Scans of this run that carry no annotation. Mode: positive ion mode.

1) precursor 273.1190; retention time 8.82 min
97.104: 0.076
105.071: 0.051
109.073: 0.041
133.072: 0.089
141.070: 0.054
143.084: 0.106
143.092: 0.135
144.091: 0.060
155.088: 0.100
156.094: 0.053
157.102: 0.127
165.078: 0.060
166.082: 0.099
167.093: 0.059
169.100: 0.298
171.074: 0.066
171.081: 0.114
171.115: 0.123
172.078: 0.078
180.093: 0.148
180.105: 0.074
181.112: 0.058
185.131: 0.189
185.141: 0.140
191.090: 0.038
195.117: 1.000
195.131: 0.144
196.117: 0.093
197.131: 0.094
213.130: 0.165
217.114: 0.058
223.111: 0.101
230.106: 0.050
241.117: 0.086
256.238: 0.044
258.113: 0.053

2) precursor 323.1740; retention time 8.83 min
88.049: 0.061
143.086: 0.850
143.107: 0.052
144.089: 1.000
144.098: 0.502
145.097: 0.307
145.110: 0.076
157.013: 0.065
158.111: 0.089
167.043: 0.048
167.106: 0.061
177.094: 0.050
180.088: 0.050
185.132: 0.281
186.135: 0.350
190.172: 0.052
195.061: 0.050
196.122: 0.078
196.211: 0.091
203.111: 0.091
205.125: 0.056
205.143: 0.048
212.126: 0.153
213.120: 0.270
213.130: 0.135
214.132: 0.681
214.143: 0.337
215.133: 0.171
235.147: 0.182
244.127: 0.050
265.070: 0.069
272.178: 0.071
275.165: 0.084
281.109: 0.097
283.107: 0.059
283.117: 0.084

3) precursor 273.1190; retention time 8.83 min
83.052: 0.027
92.975: 0.036
105.071: 0.113
130.078: 0.046
133.067: 0.066
141.065: 0.045
143.080: 0.048
143.087: 0.191
145.109: 0.042
147.121: 0.063
153.068: 0.027
154.082: 0.032
155.085: 0.066
157.098: 0.036
165.067: 0.067
165.076: 0.059
166.077: 0.031
169.098: 0.054
169.107: 0.028
170.103: 0.042
170.117: 0.039
171.078: 0.123
171.087: 0.033
171.114: 0.027
180.093: 0.082
185.135: 0.147
185.142: 0.055
186.138: 0.057
195.118: 1.000
196.123: 0.067
196.134: 0.039
197.132: 0.120
213.128: 0.229
226.082: 0.043
232.085: 0.029
258.129: 0.033

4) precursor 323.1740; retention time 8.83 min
93.093: 0.052
117.070: 0.061
127.063: 0.057
129.063: 0.069
135.120: 0.039
143.084: 0.730
143.096: 0.240
144.090: 1.000
145.106: 0.046
147.081: 0.046
157.092: 0.041
157.102: 0.059
161.100: 0.043
168.146: 0.056
169.006: 0.046
181.061: 0.049
185.128: 0.169
185.138: 0.056
186.137: 0.674
196.118: 0.098
200.114: 0.062
200.965: 0.041
203.104: 0.043
203.146: 0.074
204.118: 0.054
213.133: 0.076
214.133: 0.454
215.147: 0.072
241.091: 0.041
247.169: 0.131
248.070: 0.039
273.154: 0.079
277.170: 0.039
282.218: 0.062
295.191: 0.048
306.233: 0.054

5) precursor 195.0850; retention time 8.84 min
72.942: 0.035
81.068: 0.030
91.056: 0.045
95.053: 0.057
112.986: 0.037
115.058: 0.030
124.023: 0.030
134.069: 0.030
136.047: 0.039
136.054: 0.052
139.005: 0.034
153.076: 0.030
154.044: 0.044
155.085: 0.072
156.088: 0.034
165.070: 1.000
165.080: 0.260
166.073: 0.026
166.080: 0.053
178.087: 0.124
179.084: 0.180
179.097: 0.030
180.092: 0.335
180.104: 0.119
181.068: 0.030

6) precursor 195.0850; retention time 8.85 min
68.944: 0.044
70.986: 0.093
71.943: 0.042
72.940: 0.057
84.935: 0.040
85.949: 0.053
92.965: 0.044
93.068: 0.046
94.073: 0.040
95.082: 0.044
107.058: 0.060
118.074: 0.049
121.027: 0.044
123.046: 0.040
127.055: 0.040
129.073: 0.062
135.041: 0.062
139.089: 0.055
139.117: 0.044
151.098: 0.053
152.058: 0.112
153.062: 0.051
153.076: 0.062
155.006: 0.073
155.085: 0.049
165.063: 0.279
165.072: 1.000
166.078: 0.309
167.087: 0.128
177.065: 0.044
177.083: 0.042
178.072: 0.055
179.085: 0.440
180.093: 0.225
181.095: 0.051
181.107: 0.046

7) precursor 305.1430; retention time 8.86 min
105.072: 0.056
129.068: 0.132
137.062: 0.106
143.040: 0.061
143.085: 1.000
144.089: 0.190
147.121: 0.081
151.053: 0.056
155.086: 0.133
159.117: 0.061
161.106: 0.063
170.062: 0.058
170.134: 0.084
175.144: 0.063
185.096: 0.063
185.131: 0.228
192.095: 0.061
199.107: 0.104
199.116: 0.215
203.153: 0.073
213.122: 0.068
214.135: 0.063
223.984: 0.096
234.098: 0.058
242.192: 0.111
243.053: 0.078
243.123: 0.068
245.058: 0.129
247.173: 0.142
257.188: 0.063
258.141: 0.119
261.091: 0.061
264.167: 0.078
264.234: 0.071
265.175: 0.096
273.076: 0.078

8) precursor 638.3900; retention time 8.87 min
91.056: 0.018
106.061: 0.017
129.051: 0.020
133.047: 0.017
133.103: 0.023
134.060: 0.854
134.067: 0.394
135.063: 0.081
152.072: 1.000
153.077: 0.113
197.149: 0.077
204.190: 0.044
206.167: 0.018
223.166: 0.032
236.041: 0.018
270.163: 0.017
300.137: 0.020
308.976: 0.020
329.159: 0.023
372.267: 0.020
375.265: 0.023
433.025: 0.026
468.245: 0.018
470.332: 0.016
487.337: 0.020
490.092: 0.016
505.163: 0.016
530.068: 0.026
551.134: 0.023
576.384: 0.020
590.051: 0.024
592.316: 0.018
593.132: 0.023
598.151: 0.017
621.380: 0.051
621.415: 0.019

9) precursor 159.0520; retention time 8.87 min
77.042: 0.022
91.055: 0.260
91.064: 0.071
105.071: 0.039
105.099: 0.031
115.055: 1.000
116.061: 0.475
116.069: 0.097
116.945: 0.035
117.055: 0.020
117.065: 0.023
128.055: 0.037
129.065: 0.077
130.065: 0.022
130.077: 0.029
131.084: 0.054
141.064: 0.058
141.070: 0.166
142.076: 0.026
143.070: 0.024
143.080: 0.023
144.051: 0.210
144.057: 0.607
144.067: 0.269
145.067: 0.093

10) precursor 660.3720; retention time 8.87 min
93.075: 0.709
119.076: 0.473
164.076: 0.327
166.130: 0.454
203.055: 0.327
338.203: 0.382
362.890: 0.436
381.193: 0.654
388.944: 0.454
399.117: 0.745
399.274: 0.327
416.192: 0.327
423.861: 0.436
436.128: 0.345
461.175: 0.327
473.109: 0.327
538.903: 0.363
561.268: 0.527
563.344: 0.382
578.984: 0.454
579.207: 0.473
582.950: 1.000
583.321: 0.418
583.438: 0.382
596.934: 0.382
603.010: 0.327
619.119: 0.454
621.205: 0.345
643.790: 0.436
645.642: 0.545
649.351: 0.654
651.838: 0.327

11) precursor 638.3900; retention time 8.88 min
106.067: 0.024
108.081: 0.015
116.048: 0.013
120.087: 0.017
121.100: 0.014
134.060: 0.446
147.064: 0.013
151.064: 0.027
152.071: 1.000
153.071: 0.018
153.078: 0.041
166.067: 0.011
199.116: 0.019
281.138: 0.025
328.155: 0.028
329.155: 0.017
345.140: 0.013
347.282: 0.034
371.204: 0.018
373.242: 0.013
391.178: 0.015
429.292: 0.022
430.323: 0.016
455.879: 0.014
469.329: 0.031
470.340: 0.022
477.903: 0.013
487.344: 0.019
488.359: 0.057
571.307: 0.014
578.234: 0.012
582.820: 0.014
595.209: 0.013
598.941: 0.014
605.094: 0.013
621.384: 0.012

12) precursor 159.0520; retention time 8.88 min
89.043: 0.042
91.053: 0.145
91.059: 0.310
92.057: 0.084
103.062: 0.028
115.054: 0.968
116.061: 0.485
116.069: 0.128
117.066: 0.044
128.056: 0.029
128.065: 0.019
129.072: 0.131
130.080: 0.057
131.087: 0.096
141.071: 0.394
142.075: 0.067
143.087: 0.021
144.059: 1.000
145.059: 0.127
145.067: 0.051
157.064: 0.019

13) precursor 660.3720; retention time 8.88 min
112.119: 0.383
121.065: 0.383
213.047: 0.468
316.198: 0.489
353.134: 0.510
358.909: 0.702
363.754: 0.425
364.075: 0.404
368.356: 0.553
377.024: 0.404
406.937: 0.596
413.248: 1.000
425.223: 0.425
442.209: 0.829
455.223: 0.468
472.827: 0.383
481.662: 0.468
487.159: 0.425
517.163: 0.404
549.210: 0.404
559.695: 0.510
592.286: 0.383
616.112: 0.468
642.346: 0.404
645.989: 0.532

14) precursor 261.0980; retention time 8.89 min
91.053: 0.150
105.032: 0.046
115.055: 0.420
116.061: 0.060
117.071: 0.115
121.104: 0.041
128.061: 0.046
129.069: 0.070
131.048: 0.050
131.090: 0.054
133.103: 0.059
141.060: 0.044
155.090: 0.052
157.099: 0.052
165.070: 0.207
165.079: 0.184
187.152: 0.055
189.111: 0.044
203.089: 0.104
204.097: 0.054
216.091: 0.044
218.110: 0.082
219.081: 0.047
219.129: 0.049
228.095: 1.000
229.105: 0.121
230.832: 0.071
232.092: 0.053
232.104: 0.052
242.113: 0.049
243.037: 0.053
243.115: 0.240
243.128: 0.105
244.120: 0.048
246.105: 0.055
246.114: 0.068

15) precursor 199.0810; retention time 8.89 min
71.056: 0.078
72.992: 0.072
115.043: 0.037
115.050: 0.072
115.064: 0.135
116.059: 0.065
116.978: 0.039
118.001: 0.063
127.053: 0.158
127.061: 0.035
128.064: 0.643
129.072: 1.000
131.089: 0.109
141.073: 0.062
142.076: 0.406
142.085: 0.168
143.081: 0.140
143.087: 0.060
148.110: 0.036
155.084: 0.528
155.093: 0.308
156.092: 0.148
156.103: 0.076
157.069: 0.096
157.098: 0.097
157.105: 0.078
165.065: 0.118
165.074: 0.076
166.074: 0.141
167.076: 0.076
170.068: 0.040
171.077: 0.059
171.120: 0.059
172.110: 0.055
184.083: 0.081
188.990: 0.047

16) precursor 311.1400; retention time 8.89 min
75.025: 0.045
91.056: 0.046
105.034: 0.066
107.089: 0.051
113.060: 0.027
115.056: 0.029
121.064: 0.048
121.104: 0.030
131.060: 0.029
131.086: 0.674
132.089: 0.150
135.079: 0.042
141.070: 0.169
141.076: 0.076
142.077: 0.036
144.058: 0.025
153.074: 0.035
155.113: 0.025
159.081: 1.000
160.083: 0.067
207.164: 0.025
209.090: 0.048
209.154: 0.025
223.133: 0.033
225.077: 0.050
228.093: 0.086
233.149: 0.075
243.118: 0.177
243.128: 0.037
244.126: 0.029
259.152: 0.032
265.078: 0.030
271.131: 0.036
283.161: 0.061
284.164: 0.046
311.137: 0.049

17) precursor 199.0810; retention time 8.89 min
63.002: 0.028
91.060: 0.026
92.062: 0.031
115.047: 0.032
115.055: 0.056
115.060: 0.082
116.973: 0.080
117.080: 0.029
122.002: 0.033
123.039: 0.038
127.053: 0.080
127.061: 0.079
128.064: 1.000
129.066: 0.423
129.074: 0.383
130.076: 0.098
138.068: 0.032
141.069: 0.246
142.074: 0.186
143.082: 0.129
143.093: 0.188
144.091: 0.065
145.081: 0.029
153.071: 0.081
153.078: 0.044
154.083: 0.139
155.083: 0.402
156.089: 0.113
157.068: 0.230
157.097: 0.189
157.105: 0.075
158.108: 0.060
165.074: 0.229
166.082: 0.043
184.081: 0.047
184.095: 0.029

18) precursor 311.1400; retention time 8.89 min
91.054: 0.102
91.061: 0.047
97.071: 0.096
105.029: 0.082
105.079: 0.112
109.106: 0.072
113.063: 0.059
115.055: 0.119
117.075: 0.059
129.065: 0.065
131.086: 0.545
132.091: 0.105
133.107: 0.062
141.072: 0.197
141.080: 0.053
142.074: 0.057
149.063: 0.060
159.078: 1.000
159.088: 0.573
203.179: 0.047
210.124: 0.062
218.107: 0.065
222.103: 0.049
222.115: 0.049
228.094: 0.182
229.092: 0.055
229.103: 0.103
243.118: 0.113
243.129: 0.070
244.121: 0.053
251.081: 0.079
261.123: 0.086
268.210: 0.062
279.143: 0.052
283.149: 0.086
283.158: 0.091

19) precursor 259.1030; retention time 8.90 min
109.102: 0.056
128.056: 0.057
129.069: 0.289
129.075: 0.127
130.070: 0.060
131.087: 0.035
135.080: 0.040
136.924: 0.060
142.078: 0.056
143.053: 0.041
143.085: 0.289
153.071: 0.069
154.084: 0.137
155.085: 0.543
155.094: 0.253
156.091: 0.091
157.065: 0.323
157.101: 0.473
158.104: 0.096
169.104: 0.054
171.082: 0.080
171.115: 0.210
175.079: 0.038
177.117: 0.038
181.103: 0.543
185.094: 0.080
188.088: 0.038
197.099: 0.035
198.074: 0.052
199.112: 1.000
200.115: 0.107
203.134: 0.037
216.086: 0.034
239.164: 0.040
243.103: 0.037
245.090: 0.035

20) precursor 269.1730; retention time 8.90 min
95.084: 0.211
97.102: 0.105
107.087: 0.118
109.103: 0.206
132.079: 0.069
135.122: 0.142
150.145: 0.071
158.908: 0.081
162.066: 0.071
163.152: 0.118
166.063: 0.093
173.123: 0.113
177.132: 0.086
181.105: 0.072
184.102: 0.069
184.112: 0.074
185.112: 0.093
185.131: 0.130
187.133: 0.081
192.101: 0.125
196.118: 0.071
198.133: 0.078
209.121: 0.115
212.144: 0.110
213.152: 0.169
214.120: 1.000
214.132: 0.354
219.216: 0.238
228.123: 0.103
236.143: 0.083
237.154: 0.115
240.170: 0.086
242.165: 0.145
252.176: 0.194
252.245: 0.069
254.207: 0.118

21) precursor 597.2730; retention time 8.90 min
101.117: 0.033
123.044: 0.056
133.092: 0.033
151.073: 0.044
210.085: 1.000
210.097: 0.156
211.091: 0.114
227.094: 0.065
239.102: 0.035
247.255: 0.039
259.839: 0.051
263.183: 0.037
289.221: 0.039
291.201: 0.042
309.141: 0.170
311.893: 0.044
314.132: 0.039
318.977: 0.035
325.213: 0.044
326.136: 0.046
337.090: 0.035
337.138: 0.037
338.112: 0.044
387.836: 0.068
409.118: 0.044
409.183: 0.037
411.218: 0.047
455.142: 0.040
474.940: 0.037
477.237: 0.035
497.256: 0.039
498.145: 0.035
513.369: 0.053
537.228: 0.047
558.197: 0.040
580.309: 0.084

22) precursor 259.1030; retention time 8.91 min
79.050: 0.051
82.051: 0.063
106.082: 0.083
107.087: 0.073
112.005: 0.053
128.064: 0.168
129.068: 0.422
130.073: 0.053
130.096: 0.053
136.935: 0.150
137.053: 0.063
142.087: 0.103
143.076: 0.052
143.083: 0.176
143.093: 0.219
147.015: 0.059
153.086: 0.217
155.085: 0.572
156.092: 0.109
157.102: 0.236
159.079: 0.059
159.100: 0.059
161.135: 0.069
166.081: 0.053
171.085: 0.065
172.120: 0.146
181.098: 0.402
181.108: 0.132
182.116: 0.055
199.112: 1.000
200.115: 0.093
209.052: 0.059
226.127: 0.057
229.144: 0.053
241.170: 0.099
245.124: 0.081

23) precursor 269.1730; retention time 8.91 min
81.069: 0.103
91.056: 0.063
107.087: 0.053
107.093: 0.050
109.102: 0.085
113.063: 0.063
119.055: 0.095
121.100: 0.104
123.124: 0.040
129.075: 0.050
135.118: 0.052
137.129: 0.049
154.076: 0.041
164.165: 0.040
167.092: 0.040
168.082: 0.067
171.085: 0.051
179.082: 0.051
185.117: 0.066
186.129: 0.052
199.144: 0.141
200.116: 0.091
210.129: 0.040
210.141: 0.091
212.140: 0.166
212.152: 0.114
213.152: 0.077
214.123: 1.000
214.169: 0.041
219.209: 0.095
226.118: 0.074
227.094: 0.055
228.130: 0.069
228.150: 0.049
251.161: 0.091
252.172: 0.086

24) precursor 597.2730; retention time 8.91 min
110.033: 0.116
123.046: 0.066
130.160: 0.056
181.091: 0.039
210.088: 1.000
210.097: 0.235
211.086: 0.100
212.087: 0.034
271.128: 0.037
308.138: 0.037
309.131: 0.097
309.143: 0.036
310.144: 0.066
310.159: 0.065
311.137: 0.036
311.153: 0.046
319.228: 0.032
326.653: 0.031
343.225: 0.058
347.161: 0.036
385.224: 0.039
410.959: 0.032
411.199: 0.095
424.132: 0.039
433.285: 0.102
450.258: 0.034
462.231: 0.036
463.104: 0.046
481.225: 0.034
499.237: 0.036
520.098: 0.037
524.127: 0.037
537.234: 0.039
551.297: 0.032
579.238: 0.037
581.198: 0.039

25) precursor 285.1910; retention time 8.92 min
105.069: 0.249
107.085: 0.312
109.104: 0.223
111.085: 0.119
113.028: 0.253
114.035: 0.245
115.037: 0.182
119.083: 0.266
129.067: 0.247
131.087: 1.000
133.104: 0.414
134.105: 0.138
143.085: 0.300
145.098: 0.232
145.104: 0.849
146.106: 0.131
147.118: 0.220
157.099: 0.132
157.107: 0.268
159.100: 0.169
159.116: 0.215
169.104: 0.151
169.113: 0.170
171.117: 0.133
174.138: 0.121
183.115: 0.253
183.124: 0.178
187.146: 0.183
189.128: 0.155
189.164: 0.337
197.139: 0.196
201.126: 0.677
203.149: 0.334
208.137: 0.148
243.183: 0.155
258.244: 0.192

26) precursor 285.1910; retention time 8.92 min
95.089: 0.334
105.070: 0.631
109.104: 0.195
114.036: 0.208
117.069: 0.267
119.084: 0.840
119.091: 0.505
121.105: 0.246
129.074: 0.543
131.085: 1.000
133.097: 0.195
133.102: 0.410
143.082: 0.426
143.089: 0.728
145.101: 0.841
147.114: 0.252
155.083: 0.196
157.101: 0.876
161.132: 0.498
161.142: 0.292
169.102: 0.197
171.116: 0.445
173.101: 0.227
173.130: 0.261
175.146: 0.428
183.118: 0.220
185.135: 0.407
187.153: 0.429
189.126: 0.203
189.136: 0.265
189.167: 0.491
197.130: 0.277
201.129: 0.328
203.143: 0.269
267.208: 0.295
267.220: 0.268

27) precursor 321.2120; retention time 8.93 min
91.051: 0.075
95.087: 0.076
107.086: 0.079
109.103: 0.085
117.071: 0.086
119.086: 0.154
119.092: 0.060
121.066: 0.309
121.102: 0.090
123.117: 0.071
131.086: 0.136
133.101: 0.552
135.082: 0.059
143.086: 0.255
145.104: 1.000
146.104: 0.072
149.131: 0.069
157.101: 0.073
159.121: 0.085
161.127: 0.063
161.136: 0.123
163.113: 0.051
173.124: 0.065
173.134: 0.251
177.130: 0.054
189.131: 0.231
190.134: 0.052
201.120: 0.049
201.130: 0.179
207.139: 0.153
219.140: 0.716
220.144: 0.118
229.197: 0.194
259.208: 0.223
285.227: 0.126
303.236: 0.133

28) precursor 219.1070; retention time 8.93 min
81.072: 0.023
91.055: 0.510
92.055: 0.028
103.057: 0.069
105.068: 0.101
105.074: 0.084
106.082: 0.024
115.055: 0.186
116.063: 0.109
117.071: 1.000
117.105: 0.019
118.071: 0.036
118.077: 0.043
119.085: 0.047
119.093: 0.048
127.054: 0.017
128.052: 0.014
128.060: 0.069
128.068: 0.051
129.066: 0.073
129.074: 0.067
130.080: 0.182
131.083: 0.156
131.092: 0.086
132.089: 0.017
141.007: 0.019
141.073: 0.020
142.076: 0.017
143.085: 0.115
144.093: 0.046
145.102: 0.869
146.103: 0.041
146.111: 0.026
163.110: 0.016
173.136: 0.067
178.077: 0.016

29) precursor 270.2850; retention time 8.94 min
71.088: 0.048
98.965: 0.098
133.104: 0.038
135.114: 0.057
143.090: 0.039
144.092: 0.044
145.100: 0.050
147.087: 0.072
151.072: 0.041
152.061: 0.035
154.073: 0.077
156.062: 0.047
163.055: 0.053
170.102: 0.038
171.103: 0.089
185.119: 0.068
196.127: 0.038
200.110: 0.231
201.111: 0.065
205.024: 0.046
210.108: 0.052
212.146: 0.242
213.150: 0.063
214.125: 1.000
215.128: 0.171
228.139: 0.035
228.183: 0.057
230.103: 0.035
236.038: 0.050
241.182: 0.058
243.176: 0.039
252.175: 0.049
253.173: 0.049
256.209: 0.039
257.231: 0.070
262.046: 0.038

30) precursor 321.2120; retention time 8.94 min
91.049: 0.051
91.056: 0.095
95.085: 0.076
105.069: 0.069
107.085: 0.094
109.102: 0.066
117.075: 0.056
119.086: 0.219
121.066: 0.165
123.119: 0.085
131.086: 0.230
133.103: 0.434
134.103: 0.058
135.113: 0.066
143.087: 0.205
145.101: 1.000
146.103: 0.117
147.119: 0.079
159.116: 0.069
161.134: 0.169
163.114: 0.063
171.118: 0.071
173.137: 0.249
187.148: 0.094
189.126: 0.175
189.137: 0.079
201.129: 0.266
207.138: 0.252
219.138: 0.607
220.142: 0.082
229.196: 0.142
230.201: 0.059
259.209: 0.497
260.209: 0.062
285.229: 0.099
303.233: 0.089

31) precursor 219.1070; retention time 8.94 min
77.038: 0.014
78.046: 0.024
91.055: 0.633
92.059: 0.029
93.068: 0.014
95.087: 0.019
105.071: 0.172
115.054: 0.128
115.062: 0.057
116.056: 0.019
116.065: 0.063
117.071: 1.000
118.073: 0.059
118.081: 0.026
119.088: 0.031
121.099: 0.016
127.056: 0.028
128.062: 0.055
129.071: 0.112
129.081: 0.033
130.079: 0.141
131.086: 0.192
132.090: 0.013
135.082: 0.014
141.013: 0.028
143.082: 0.050
143.088: 0.142
144.092: 0.033
144.099: 0.021
145.101: 0.845
145.111: 0.133
146.107: 0.061
159.118: 0.042
159.128: 0.026
163.111: 0.015
173.137: 0.016

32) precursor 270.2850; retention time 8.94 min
62.996: 0.057
67.054: 0.071
69.072: 0.063
81.065: 0.062
83.087: 0.063
95.087: 0.096
107.088: 0.048
108.090: 0.048
109.099: 0.056
115.967: 0.065
121.102: 0.063
123.114: 0.063
123.124: 0.101
132.094: 0.048
166.056: 0.093
174.108: 0.060
175.107: 0.070
185.124: 0.119
196.115: 0.175
198.097: 0.058
199.112: 0.048
200.103: 0.097
200.117: 0.080
201.119: 0.068
210.129: 0.065
213.149: 0.067
214.125: 1.000
214.163: 0.055
215.133: 0.302
224.157: 0.048
228.117: 0.060
235.162: 0.135
241.183: 0.071
252.174: 0.128
256.125: 0.050
259.216: 0.050

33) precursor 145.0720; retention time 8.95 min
52.025: 0.043
62.929: 0.043
77.037: 0.075
79.060: 0.061
91.054: 0.267
91.059: 0.237
103.054: 0.051
103.058: 0.138
103.960: 0.076
105.064: 0.143
105.072: 0.277
106.077: 0.052
115.054: 1.000
117.064: 0.129
117.070: 0.381
118.078: 0.054
128.063: 0.118
128.069: 0.115
129.063: 0.108
129.071: 0.311
130.065: 0.097
130.077: 0.216

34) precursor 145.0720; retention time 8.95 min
77.040: 0.089
79.051: 0.045
91.056: 0.294
91.062: 0.055
104.020: 0.043
105.072: 0.179
105.080: 0.158
112.957: 0.049
115.056: 1.000
116.059: 0.174
116.067: 0.221
117.069: 0.251
127.030: 0.036
127.042: 0.049
127.050: 0.075
128.063: 0.250
128.073: 0.071
129.068: 0.338
129.077: 0.232
130.074: 0.158
130.081: 0.224
130.089: 0.067

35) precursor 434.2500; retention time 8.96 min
85.067: 0.014
135.081: 0.015
187.154: 0.046
191.103: 0.031
191.151: 0.033
205.149: 0.092
205.161: 0.226
206.159: 0.053
206.169: 0.021
215.144: 0.044
215.152: 0.037
233.156: 1.000
234.155: 0.018
237.184: 0.032
247.166: 0.051
261.141: 0.050
261.154: 0.078
262.155: 0.035
265.181: 0.686
266.186: 0.023
275.171: 0.027
276.168: 0.019
293.175: 0.827
294.181: 0.139
296.001: 0.017
297.210: 0.280
298.211: 0.017
307.185: 0.023
325.212: 0.043
336.083: 0.024
339.165: 0.018
357.214: 0.020
357.235: 0.038
358.247: 0.014
394.272: 0.014
434.255: 0.021

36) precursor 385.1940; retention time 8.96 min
91.059: 0.035
121.100: 0.031
135.084: 0.050
142.944: 0.038
145.105: 0.043
149.117: 0.030
149.132: 0.056
177.164: 0.044
187.148: 0.114
191.114: 0.033
191.147: 0.028
205.160: 0.617
206.157: 0.048
206.165: 0.167
206.173: 0.054
212.125: 0.034
215.150: 0.033
220.149: 0.029
229.159: 0.027
233.155: 1.000
234.156: 0.065
234.170: 0.098
237.189: 0.070
237.843: 0.026
238.190: 0.033
244.144: 0.030
261.146: 0.047
275.173: 0.033
293.176: 0.036
293.189: 0.045
298.225: 0.046
326.217: 0.234
343.226: 0.038
344.233: 0.590
345.137: 0.027
345.230: 0.085

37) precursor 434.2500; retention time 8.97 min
85.072: 0.025
147.064: 0.030
191.122: 0.021
205.159: 0.205
205.172: 0.089
206.166: 0.028
215.145: 0.075
215.158: 0.018
228.100: 0.015
233.155: 0.957
234.149: 0.039
234.165: 0.051
237.182: 0.058
243.132: 0.019
243.145: 0.038
247.171: 0.030
252.849: 0.016
254.265: 0.025
261.148: 0.141
261.159: 0.060
265.182: 0.577
266.183: 0.048
275.167: 0.026
276.169: 0.039
279.166: 0.040
283.197: 0.019
293.175: 1.000
294.180: 0.115
297.208: 0.235
323.243: 0.020
325.206: 0.033
357.216: 0.016
357.232: 0.016
393.185: 0.018
393.211: 0.039
434.247: 0.025

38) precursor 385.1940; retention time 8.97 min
109.103: 0.036
121.099: 0.053
130.060: 0.038
131.089: 0.031
135.076: 0.028
135.083: 0.084
145.106: 0.026
149.133: 0.074
150.106: 0.070
173.799: 0.031
174.065: 0.028
177.164: 0.038
180.102: 0.042
187.149: 0.108
188.155: 0.044
191.145: 0.028
193.127: 0.026
205.160: 0.705
206.159: 0.067
215.145: 0.099
233.155: 1.000
234.161: 0.110
243.135: 0.033
249.182: 0.048
263.741: 0.029
265.181: 0.134
265.198: 0.022
266.190: 0.022
278.134: 0.024
326.212: 0.028
326.226: 0.052
327.203: 0.034
332.925: 0.032
343.240: 0.024
344.216: 0.060
344.236: 0.281

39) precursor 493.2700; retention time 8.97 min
96.084: 0.580
107.968: 0.580
109.102: 0.880
135.076: 0.400
159.112: 0.440
181.052: 0.460
184.214: 0.400
221.932: 0.480
251.172: 0.660
288.153: 0.420
293.152: 0.400
294.273: 0.420
313.214: 0.420
315.188: 0.400
316.240: 0.720
367.176: 0.620
375.127: 0.400
380.470: 0.560
385.205: 0.400
393.243: 0.480
406.201: 0.480
407.208: 0.440
412.164: 0.660
417.120: 0.520
419.251: 0.560
430.413: 0.680
452.232: 0.500
453.154: 0.600
453.182: 0.540
453.197: 0.480
453.248: 1.000
453.277: 0.680
453.296: 0.880
476.032: 0.600
476.110: 0.480
476.172: 0.560

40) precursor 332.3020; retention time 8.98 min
58.066: 0.020
91.054: 0.759
92.058: 0.030
240.269: 1.000
241.272: 0.106
241.281: 0.033

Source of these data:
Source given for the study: cover crops
Preparation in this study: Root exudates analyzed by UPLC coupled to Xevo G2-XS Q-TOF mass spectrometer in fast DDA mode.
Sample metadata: material: root exudate
Project: CoverCrop RootExudates LCMS/MS DDA
Accession: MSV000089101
